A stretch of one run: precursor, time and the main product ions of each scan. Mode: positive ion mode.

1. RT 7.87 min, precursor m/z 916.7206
429.371 100
899.704 9
916.724 42

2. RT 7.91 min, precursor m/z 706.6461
59.068 2
88.110 7
88.117 5
100.108 8
100.118 3
161.097 5
184.071 31
209.119 11
413.274 8
545.451 37
706.638 100

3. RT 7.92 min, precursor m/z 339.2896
55.058 4
57.070 2
67.056 3
69.072 2
81.074 4
83.088 1
158.990 8
159.036 1
219.096 2
256.969 3
257.001 3
339.286 100

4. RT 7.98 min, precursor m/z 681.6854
440.204 6
495.267 4
496.259 6
496.277 9
551.327 8
552.328 24
607.384 9
608.392 25
664.455 100
664.522 6

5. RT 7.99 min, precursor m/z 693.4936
582.238 13
633.474 74
693.492 100

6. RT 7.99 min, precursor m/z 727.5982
59.064 56
100.115 58
184.077 46
665.484 87
665.509 100
667.472 25

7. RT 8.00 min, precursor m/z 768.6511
341.305 14
579.530 8
627.534 100
653.545 9

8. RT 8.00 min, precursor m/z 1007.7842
413.264 55
605.547 5
617.509 100
617.598 12
627.527 10
887.586 4
976.593 6
999.186 6
1007.778 66

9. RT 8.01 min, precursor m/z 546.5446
103.042 3
151.095 28
277.210 15
403.241 6
529.363 14
546.550 100

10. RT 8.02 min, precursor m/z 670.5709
387.290 100

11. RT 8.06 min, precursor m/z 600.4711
89.057 2
133.086 2
221.136 20
327.203 4
327.301 4
415.263 11
471.327 7
565.511 5
565.529 15
600.473 100

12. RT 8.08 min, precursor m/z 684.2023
73.049 1
147.065 2
207.031 3
221.086 4
266.999 3
281.051 4
295.105 1
324.986 2
341.019 21
355.071 10
400.978 2
429.089 25
684.203 100

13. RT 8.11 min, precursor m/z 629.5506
262.254 18
556.509 66
627.591 19
629.545 100

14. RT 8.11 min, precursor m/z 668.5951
311.299 1
312.287 4
312.303 4
650.622 1
668.594 100

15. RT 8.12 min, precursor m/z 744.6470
184.072 25
601.608 11
603.532 100
744.658 11

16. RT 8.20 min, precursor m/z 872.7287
59.065 3
88.114 4
100.112 4
184.073 1
429.376 3
687.626 17
687.651 1
785.564 4
812.523 2
813.477 3
813.501 5
814.581 2
872.732 100

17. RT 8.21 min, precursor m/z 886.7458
102.132 3
123.115 3
133.086 4
175.111 4
184.079 7
627.531 29
651.552 5
784.603 9
804.549 14
826.532 6
869.589 18
869.639 9
886.750 100

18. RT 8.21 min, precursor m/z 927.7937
283.246 7
449.351 9
508.351 5
508.385 10
509.366 20
537.394 84
603.545 10
629.413 11
630.617 35
648.616 16
651.542 14
810.677 75
828.715 12
866.645 21
867.625 24
867.660 40
919.095 13
927.785 100

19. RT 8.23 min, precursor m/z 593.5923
59.063 2
133.088 2
157.092 2
277.210 5
309.324 9
310.313 34
327.334 8
535.362 12
593.600 100

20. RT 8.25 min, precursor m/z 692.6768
59.063 5
88.112 5
184.072 10
239.237 5
302.144 9
310.306 9
364.273 6
572.341 7
577.522 100
593.594 9
618.374 36
647.447 17
675.528 10
692.676 88

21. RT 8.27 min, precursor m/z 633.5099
560.538 4
633.507 100

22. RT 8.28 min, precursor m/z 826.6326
177.166 2
197.081 16
201.162 3
209.085 2
237.112 2
331.178 4
651.529 8
685.608 2
767.468 2
791.589 7
809.545 4
809.610 47
815.704 4
826.627 100

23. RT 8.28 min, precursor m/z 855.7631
88.112 9
185.076 3
465.345 5
530.434 20
603.521 6
627.560 6
651.538 6
672.584 9
673.507 5
675.635 3
692.426 6
756.571 5
756.593 16
796.573 12
796.594 15
837.682 11
837.716 20
855.753 100

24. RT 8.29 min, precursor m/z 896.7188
88.112 100
207.997 16
603.540 53
627.526 23
655.635 31
665.467 16
777.563 26
809.588 52
820.688 26
835.692 18
836.679 62
838.649 62
838.674 89
838.710 77

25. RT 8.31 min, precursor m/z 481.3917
88.114 100
89.117 13
100.113 28
240.230 64
300.995 24
357.979 78

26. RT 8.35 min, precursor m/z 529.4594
139.123 9
147.040 11
147.054 5
165.054 8
221.120 25
259.169 46
473.405 16
487.439 13
529.453 100

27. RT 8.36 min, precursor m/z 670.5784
187.152 6
385.273 100
635.586 8
653.544 17
670.571 27

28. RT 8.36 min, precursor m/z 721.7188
184.074 36
264.270 12
321.214 16
341.306 5
377.235 6
451.213 16
451.233 9
580.532 100
604.592 31
604.623 14
606.550 6
620.541 18
632.373 8
632.397 67
651.516 28
651.544 59
661.519 19
721.721 26

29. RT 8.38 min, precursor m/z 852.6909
184.076 4
399.251 1
603.553 1
711.635 2
738.504 1
792.479 2
819.651 1
835.622 3
852.685 100

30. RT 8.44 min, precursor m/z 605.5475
81.078 2
85.103 1
95.087 2
252.269 1
264.273 11
265.270 8
587.591 1
605.549 100

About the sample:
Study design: Rats selectively bred for low (LCR) or high (HCR) running capacity were sampled at rest or after 10 minutes of exercise. Mitochondria isolated from gastrocnemius muscle were profiled by lipidomics-style LC-MS. The design compares exercise versus rest and the two lines.
Run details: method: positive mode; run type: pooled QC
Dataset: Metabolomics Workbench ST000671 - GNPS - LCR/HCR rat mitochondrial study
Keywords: Metabolomics Workbench, ST000671, MS analysis
